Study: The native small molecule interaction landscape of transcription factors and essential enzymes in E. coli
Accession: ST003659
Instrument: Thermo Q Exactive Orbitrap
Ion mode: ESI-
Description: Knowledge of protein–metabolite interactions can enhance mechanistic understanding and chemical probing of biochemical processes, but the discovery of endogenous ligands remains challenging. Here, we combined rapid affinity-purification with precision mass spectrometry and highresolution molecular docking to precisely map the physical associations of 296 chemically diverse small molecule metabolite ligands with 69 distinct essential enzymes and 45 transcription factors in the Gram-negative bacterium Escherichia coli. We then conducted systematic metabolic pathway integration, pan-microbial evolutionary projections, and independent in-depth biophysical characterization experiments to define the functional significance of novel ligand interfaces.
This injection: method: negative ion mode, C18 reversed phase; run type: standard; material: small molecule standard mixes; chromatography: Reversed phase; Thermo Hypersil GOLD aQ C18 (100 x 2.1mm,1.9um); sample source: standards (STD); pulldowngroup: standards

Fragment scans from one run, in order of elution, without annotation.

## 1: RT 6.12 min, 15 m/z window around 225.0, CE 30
(103.0,0.30)
(119.0,0.14)
(131.0,0.54)
(133.0,0.15)
(149.0,0.15)
(153.0,0.17)
(159.0,0.28)
(161.0,0.11)
(167.0,0.42)
(177.0,0.11)
(178.9,0.21)
(181.0,0.74)
(182.0,0.15)
(183.0,0.16)
(189.0,0.29)
(195.0,1.00)
(196.0,0.22)
(196.9,0.72)
(197.0,0.14)
(197.0,0.13)
(203.0,0.09)
(223.0,0.11)

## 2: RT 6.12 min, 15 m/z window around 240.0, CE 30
(89.0,0.09)
(103.0,0.72)
(104.0,0.09)
(105.0,0.09)
(117.0,0.14)
(119.0,0.09)
(121.0,0.10)
(131.0,1.00)
(132.0,0.11)
(133.0,0.18)
(147.0,0.32)
(159.0,0.31)
(161.0,0.12)
(175.0,0.23)
(189.0,0.50)
(190.0,0.12)
(191.0,0.18)
(196.9,0.31)
(211.0,0.18)
(217.0,0.85)
(218.0,0.22)
(219.0,0.32)

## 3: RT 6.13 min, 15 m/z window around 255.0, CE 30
(89.0,0.10)
(103.0,0.63)
(104.0,0.10)
(105.0,0.11)
(117.0,0.47)
(121.0,0.19)
(131.0,1.00)
(132.0,0.10)
(133.0,0.15)
(147.0,0.13)
(148.9,0.09)
(159.0,0.20)
(161.0,0.10)
(175.0,0.09)
(175.0,0.10)
(189.0,0.14)
(203.0,0.14)
(215.0,0.16)
(231.0,0.18)
(232.9,0.11)
(253.2,0.12)
(255.2,0.17)

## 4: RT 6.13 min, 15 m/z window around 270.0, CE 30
(62.0,0.05)
(87.0,0.03)
(103.0,0.30)
(104.0,0.03)
(105.0,0.05)
(115.0,0.10)
(117.0,0.06)
(119.0,0.06)
(121.0,0.05)
(123.0,0.03)
(131.0,1.00)
(132.0,0.15)
(133.0,0.17)
(134.0,0.03)
(147.0,0.19)
(148.0,0.03)
(148.9,0.03)
(159.0,0.63)
(160.0,0.10)
(161.0,0.14)
(175.0,0.11)
(248.9,0.04)

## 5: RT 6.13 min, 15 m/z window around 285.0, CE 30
(62.0,0.10)
(87.0,0.03)
(103.0,0.13)
(105.0,0.02)
(115.0,0.05)
(119.0,0.15)
(121.0,0.03)
(131.0,0.58)
(132.0,0.08)
(133.0,0.15)
(147.0,1.00)
(148.9,0.02)
(159.0,0.28)
(160.0,0.03)
(161.0,0.10)
(164.9,0.02)
(175.0,0.84)
(176.0,0.03)
(220.9,0.02)
(248.9,0.02)
(276.9,0.03)
(283.3,0.07)

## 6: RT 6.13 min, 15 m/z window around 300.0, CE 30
(62.0,0.03)
(119.0,0.17)
(147.0,1.00)
(148.0,0.02)
(175.0,0.72)
(220.9,0.03)
(297.2,0.02)

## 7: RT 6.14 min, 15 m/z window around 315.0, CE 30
(62.0,0.19)
(97.0,0.05)
(119.0,0.13)
(123.0,0.06)
(131.0,0.07)
(147.0,0.51)
(151.0,0.24)
(161.0,0.07)
(175.0,0.32)
(178.9,0.13)
(181.0,0.09)
(183.0,0.57)
(184.0,0.07)
(189.0,0.06)
(191.9,0.07)
(197.0,0.05)
(220.9,0.10)
(236.9,0.08)
(294.9,0.07)
(311.2,1.00)
(312.2,0.20)
(313.2,0.09)

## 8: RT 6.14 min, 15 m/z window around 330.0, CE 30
(75.0,0.08)
(93.0,0.09)
(93.0,0.07)
(131.0,0.10)
(146.1,0.11)
(147.0,0.13)
(175.0,0.08)
(176.0,0.10)
(183.0,0.66)
(184.0,0.09)
(223.0,0.10)
(281.0,0.09)
(294.9,0.13)
(309.0,0.10)
(311.3,0.13)
(325.2,1.00)
(326.2,0.27)
(327.2,0.08)
(327.3,0.58)
(328.3,0.17)
(329.3,0.29)
(330.3,0.07)

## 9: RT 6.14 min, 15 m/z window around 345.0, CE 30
(87.0,0.13)
(113.0,0.12)
(131.0,0.21)
(146.1,0.15)
(147.0,0.38)
(181.0,0.49)
(183.0,0.98)
(195.0,0.16)
(220.9,0.32)
(236.9,0.12)
(238.9,0.34)
(248.9,0.21)
(266.9,0.49)
(278.9,0.11)
(282.9,0.30)
(296.9,0.15)
(310.9,0.68)
(324.9,0.28)
(339.2,1.00)
(339.3,0.20)
(340.2,0.25)
(343.3,0.22)

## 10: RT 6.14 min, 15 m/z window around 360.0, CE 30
(103.0,0.32)
(119.0,0.22)
(131.0,0.74)
(133.0,0.31)
(147.0,1.00)
(159.0,0.28)
(161.0,0.16)
(175.0,0.66)
(181.0,0.20)
(196.9,0.18)
(217.0,0.28)
(220.9,0.36)
(238.9,0.19)
(248.9,0.19)
(266.9,0.32)
(278.9,0.17)
(282.9,0.19)
(290.9,0.16)
(310.9,0.35)
(324.9,0.20)
(326.9,0.18)
(334.9,0.18)

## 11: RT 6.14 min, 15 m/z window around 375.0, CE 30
(103.0,0.44)
(119.0,0.21)
(131.0,0.75)
(133.0,0.19)
(147.0,1.00)
(159.0,0.25)
(175.0,0.92)
(189.0,0.20)
(205.0,0.20)
(210.1,0.26)
(217.0,0.49)
(218.0,0.16)
(219.0,0.20)
(232.9,0.34)
(236.9,0.15)
(245.0,0.23)
(260.9,0.20)
(264.9,0.15)
(278.9,0.23)
(304.9,0.12)
(306.9,0.19)
(334.9,0.17)

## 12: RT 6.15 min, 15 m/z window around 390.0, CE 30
(103.0,0.43)
(104.0,0.09)
(105.0,0.10)
(117.0,0.10)
(119.0,0.18)
(121.0,0.08)
(131.0,0.92)
(132.0,0.16)
(133.0,0.20)
(147.0,1.00)
(149.0,0.09)
(159.0,0.41)
(161.0,0.21)
(164.9,0.19)
(175.0,0.83)
(205.0,0.29)
(232.9,0.63)
(234.9,0.11)
(248.9,0.14)
(260.9,0.34)
(262.9,0.12)
(276.9,0.12)
